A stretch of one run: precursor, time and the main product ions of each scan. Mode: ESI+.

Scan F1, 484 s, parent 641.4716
195.0334 [13]
339.2880 [23]
340.2909 [28]
340.3155 [6]
341.2938 [53]
342.2966 [8]
371.0439 [7]
605.5344 [12]
606.5441 [100]
624.5467 [12]

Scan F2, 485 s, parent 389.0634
116.9687 [35]
134.9784 [5]
195.0360 [100]
371.0539 [16]
389.0643 [5]

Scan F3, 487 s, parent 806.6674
59.0639 [11]
184.0732 [100]
185.0751 [8]
186.0734 [6]
264.2704 [10]
623.4963 [10]
626.6259 [13]
644.6306 [7]
665.5903 [6]
747.4966 [14]

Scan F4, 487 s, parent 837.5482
217.0183 [3]
643.5276 [13]
643.5757 [4]
654.6151 [56]
778.6074 [100]
837.5541 [6]

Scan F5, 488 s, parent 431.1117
116.9681 [19]
134.9793 [3]
195.0346 [61]
237.0830 [100]
431.1088 [11]

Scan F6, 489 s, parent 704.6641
59.0648 [18]
184.0729 [19]
185.0726 [1]
704.6650 [100]

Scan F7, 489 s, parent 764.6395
184.0709 [5]
282.2849 [4]
385.2751 [4]
467.3772 [10]
491.3671 [32]
491.3972 [3]
575.4973 [18]
579.5347 [100]
579.5853 [8]
764.6304 [97]

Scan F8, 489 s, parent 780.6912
250.2516 [22]
252.2621 [7]
264.2679 [100]
282.2787 [9]
588.6083 [8]
597.4789 [8]
600.6081 [52]
602.6272 [21]
618.6136 [21]
721.4691 [12]

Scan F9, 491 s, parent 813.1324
184.0719 [100]
184.0956 [6]
264.2729 [33]
619.0243 [65]
632.6304 [62]
813.1345 [58]

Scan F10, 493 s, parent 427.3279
146.8768 [9]
162.9471 [28]
217.0180 [7]
232.9856 [32]
264.2627 [6]
418.3228 [26]
427.3301 [100]

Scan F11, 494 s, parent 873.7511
184.0739 [20]
815.6990 [100]
873.7400 [15]

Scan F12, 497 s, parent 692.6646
59.0647 [14]
264.2658 [1]
369.3513 [1]
581.2300 [1]
594.5292 [2]
616.6016 [4]
657.5719 [3]
674.6424 [4]
692.6614 [100]

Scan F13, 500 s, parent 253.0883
59.0650 [39]
116.9689 [73]
134.9783 [6]
195.0365 [100]
253.0882 [6]

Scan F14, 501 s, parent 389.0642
116.9689 [35]
134.9791 [5]
195.0359 [100]
371.0544 [17]
389.0651 [6]

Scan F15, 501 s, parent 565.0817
116.9685 [3]
195.0361 [28]
268.9490 [3]
310.9960 [6]
329.0069 [12]
371.0544 [100]
565.0818 [8]

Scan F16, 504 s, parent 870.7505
59.0641 [3]
184.0731 [24]
632.6367 [6]
676.6277 [10]
794.6834 [14]
810.6434 [2]
811.6058 [2]
812.6898 [4]
834.6727 [28]
870.7447 [100]

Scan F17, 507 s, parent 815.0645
184.0750 [6]
324.9055 [7]
427.0115 [60]
445.0215 [4]
516.9230 [3]
603.0282 [100]
619.0784 [3]
621.0388 [94]
797.0582 [63]
815.0665 [40]

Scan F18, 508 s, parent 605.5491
236.2385 [5]
237.2386 [3]
250.2536 [3]
264.2685 [21]
265.2712 [17]
282.2761 [3]
283.2835 [3]
411.0451 [2]
587.5950 [5]
605.5497 [100]

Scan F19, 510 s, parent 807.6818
184.0722 [26]
507.3993 [7]
508.4045 [12]
533.4202 [14]
534.4265 [23]
578.5183 [11]
624.5018 [8]
747.5904 [5]
790.6591 [17]
807.6838 [100]

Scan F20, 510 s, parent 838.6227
217.0183 [8]
644.5947 [100]
779.6136 [8]
838.6237 [46]

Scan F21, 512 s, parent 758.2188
147.0655 [3]
207.0312 [2]
221.0838 [4]
281.0511 [18]
341.0179 [8]
355.0708 [6]
415.0375 [7]
429.0875 [11]
503.1051 [15]
758.2208 [100]

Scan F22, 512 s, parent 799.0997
217.0177 [60]
411.0459 [100]
587.0500 [25]
605.0477 [5]
605.0806 [21]
781.0761 [11]
781.1118 [3]
799.1000 [17]

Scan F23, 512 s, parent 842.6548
116.9686 [8]
184.0716 [8]
195.0346 [82]
217.0147 [3]
630.6167 [8]
782.5596 [4]
842.6630 [100]

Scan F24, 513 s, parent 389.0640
116.9690 [36]
134.9789 [5]
195.0362 [100]
371.0544 [15]
389.0645 [4]

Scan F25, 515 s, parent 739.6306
59.0621 [1]
59.0699 [4]
370.3577 [14]
581.5373 [6]
641.5866 [5]
654.6412 [5]
670.6133 [3]
680.5060 [5]
704.5804 [3]
739.6277 [100]

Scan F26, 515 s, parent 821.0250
239.0046 [5]
393.0278 [4]
393.0475 [4]
433.0117 [4]
433.0233 [5]
450.9787 [8]
626.9953 [100]
803.0622 [24]
803.6788 [5]
821.0232 [27]

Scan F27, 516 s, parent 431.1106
116.9679 [18]
134.9799 [5]
195.0358 [63]
237.0831 [100]
431.1145 [5]

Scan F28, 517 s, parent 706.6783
59.0645 [14]
184.0705 [3]
333.2802 [3]
339.2990 [3]
385.3480 [2]
630.6213 [7]
646.6116 [3]
671.5606 [7]
689.5878 [3]
706.6803 [100]

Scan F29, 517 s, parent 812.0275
184.0734 [5]
441.9852 [11]
515.8995 [5]
531.8975 [4]
575.9642 [5]
618.0037 [100]
812.0307 [30]

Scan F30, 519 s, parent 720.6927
59.0650 [11]
184.0745 [5]
369.3553 [7]
579.5333 [89]
605.5538 [11]
690.6321 [19]
703.5276 [3]
720.6934 [100]

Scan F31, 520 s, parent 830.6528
116.9694 [6]
184.0731 [32]
195.0357 [100]
618.6166 [5]
647.5004 [3]

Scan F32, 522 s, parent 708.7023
59.0632 [8]
59.0728 [4]
579.5488 [4]
607.3869 [7]
663.4569 [5]
708.6918 [100]

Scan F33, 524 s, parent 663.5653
369.3611 [11]
369.3853 [11]
439.2107 [49]
495.2700 [57]
551.3344 [23]
607.3887 [100]
607.4208 [29]
645.6237 [17]
645.6450 [15]
663.5585 [58]

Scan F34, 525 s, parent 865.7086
671.6232 [1]
671.6679 [3]
682.6248 [2]
682.6523 [3]
721.4594 [1]
780.5109 [1]
780.5384 [2]
805.5892 [1]
806.6384 [13]
865.7047 [100]

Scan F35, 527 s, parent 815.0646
324.9076 [5]
427.0111 [55]
445.0219 [6]
603.0284 [100]
621.0394 [94]
797.0571 [70]
815.0651 [40]

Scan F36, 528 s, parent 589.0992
201.0445 [48]
395.0726 [100]
589.1021 [12]

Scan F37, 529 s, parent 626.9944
238.9988 [59]
348.8728 [11]
393.0331 [21]
393.0642 [9]
433.0265 [74]
450.9799 [30]
540.8843 [19]
609.0443 [25]
609.0678 [14]
626.9943 [100]

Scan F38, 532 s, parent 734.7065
59.0644 [11]
184.0733 [9]
369.3489 [3]
658.6513 [3]
672.6291 [7]
674.6351 [5]
676.6608 [2]
716.5919 [5]
732.3221 [3]
734.7080 [100]

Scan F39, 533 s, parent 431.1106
116.9688 [20]
134.9785 [4]
195.0358 [65]
237.0833 [100]
431.1098 [6]

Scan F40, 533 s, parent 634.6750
252.2692 [8]
253.2715 [9]
264.2691 [70]
265.2724 [100]
266.2751 [37]
268.2990 [11]
282.2787 [10]
283.2829 [15]
604.6268 [12]
616.6310 [53]

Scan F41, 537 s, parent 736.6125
179.0010 [21]
192.9788 [4]
195.0014 [3]
431.2826 [21]
431.3039 [17]
683.5649 [19]
701.5650 [80]
719.5718 [26]
719.6206 [4]
736.6116 [100]

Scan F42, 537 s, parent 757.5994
184.0773 [11]
672.6268 [100]
673.5256 [3]
675.6359 [3]
699.4960 [4]
755.1223 [7]
755.1727 [7]
757.6063 [44]

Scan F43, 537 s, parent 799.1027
217.0184 [58]
393.0356 [4]
411.0466 [100]
587.0536 [14]
605.0741 [32]
781.0974 [3]
799.1045 [14]

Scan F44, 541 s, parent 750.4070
686.6297 [13]
693.3496 [4]
709.3781 [100]
709.4282 [9]
750.4052 [19]

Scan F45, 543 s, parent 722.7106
59.0637 [13]
59.0796 [2]
278.2838 [6]
292.3041 [1]
369.3535 [2]
425.3663 [1]
452.2228 [2]
575.5009 [5]
646.6432 [4]
722.7099 [100]

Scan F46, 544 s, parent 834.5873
184.0739 [14]
221.0830 [1]
355.0761 [2]
651.5239 [3]
775.5112 [1]
775.5385 [1]
775.5931 [2]
816.6165 [1]
816.6365 [3]
834.5945 [100]

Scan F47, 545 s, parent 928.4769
637.4800 [24]
893.7078 [79]
893.7363 [50]
901.4506 [13]
928.4821 [100]

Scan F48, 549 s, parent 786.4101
184.0732 [11]
184.0857 [1]
207.9982 [2]
369.3481 [7]
393.0401 [1]
601.5247 [1]
786.4092 [100]

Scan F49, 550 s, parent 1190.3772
341.0177 [9]
356.0895 [8]
371.0986 [26]
372.1069 [9]
429.0908 [14]
431.0889 [16]
445.1252 [11]
1113.2838 [21]
1130.3926 [7]
1190.3646 [100]

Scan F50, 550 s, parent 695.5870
253.2489 [5]
309.2355 [7]
327.2513 [14]
369.3501 [13]
579.5311 [4]
580.5352 [96]
695.5897 [100]

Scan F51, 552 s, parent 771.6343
59.0634 [4]
184.0790 [3]
185.0736 [1]
507.5134 [2]
706.4707 [4]
711.5694 [23]
730.4393 [5]
736.4926 [6]
754.5114 [1]
771.6252 [100]

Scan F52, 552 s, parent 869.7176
277.2165 [7]
575.5046 [14]
587.4645 [4]
589.4836 [11]
613.4815 [19]
615.4982 [3]
711.5652 [2]
809.5272 [3]
811.6539 [2]
869.7167 [100]

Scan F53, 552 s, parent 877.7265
575.5012 [8]
577.5281 [4]
597.4922 [5]
683.5323 [4]
801.6222 [8]
817.4495 [4]
817.5354 [6]
817.6630 [4]
859.7180 [7]
877.7263 [100]

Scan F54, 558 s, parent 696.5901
147.1170 [4]
287.2757 [5]
293.2078 [8]
311.2186 [15]
369.3522 [79]
579.5377 [18]
580.5333 [10]
581.5403 [100]
687.5605 [5]
696.5862 [79]

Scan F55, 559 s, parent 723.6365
59.0660 [12]
184.0733 [2]
309.0451 [3]
551.3328 [2]
607.3801 [5]
663.4516 [9]
663.4809 [2]
663.5601 [4]
664.4582 [9]
723.6432 [100]

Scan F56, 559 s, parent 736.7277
179.0005 [29]
431.2806 [57]
437.3577 [18]
463.3816 [27]
549.4855 [42]
577.5170 [59]
701.5746 [100]
701.6188 [16]
719.5829 [30]
736.7227 [80]

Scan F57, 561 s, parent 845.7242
221.0486 [15]
473.3302 [30]
551.4974 [24]
589.4824 [31]
743.6215 [49]
785.6617 [27]
785.7022 [17]
803.7118 [28]
827.7151 [51]
845.7200 [100]

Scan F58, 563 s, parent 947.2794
59.0670 [2]
690.5197 [7]
921.7569 [21]
947.2891 [100]

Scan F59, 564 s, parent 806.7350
184.0728 [38]
264.2689 [13]
502.4973 [14]
575.4930 [3]
623.4962 [7]
743.4567 [7]
746.6086 [3]
747.4822 [5]
788.5713 [3]
806.7407 [100]

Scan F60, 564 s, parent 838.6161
517.4276 [9]
519.4493 [14]
541.4244 [12]
571.4647 [8]
573.4822 [11]
623.5054 [9]
761.5073 [41]
773.5358 [41]
791.5505 [18]
838.6257 [100]

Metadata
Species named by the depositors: Homo sapiens/Rattus norvegicus
Method: QTOF positive mode
Study: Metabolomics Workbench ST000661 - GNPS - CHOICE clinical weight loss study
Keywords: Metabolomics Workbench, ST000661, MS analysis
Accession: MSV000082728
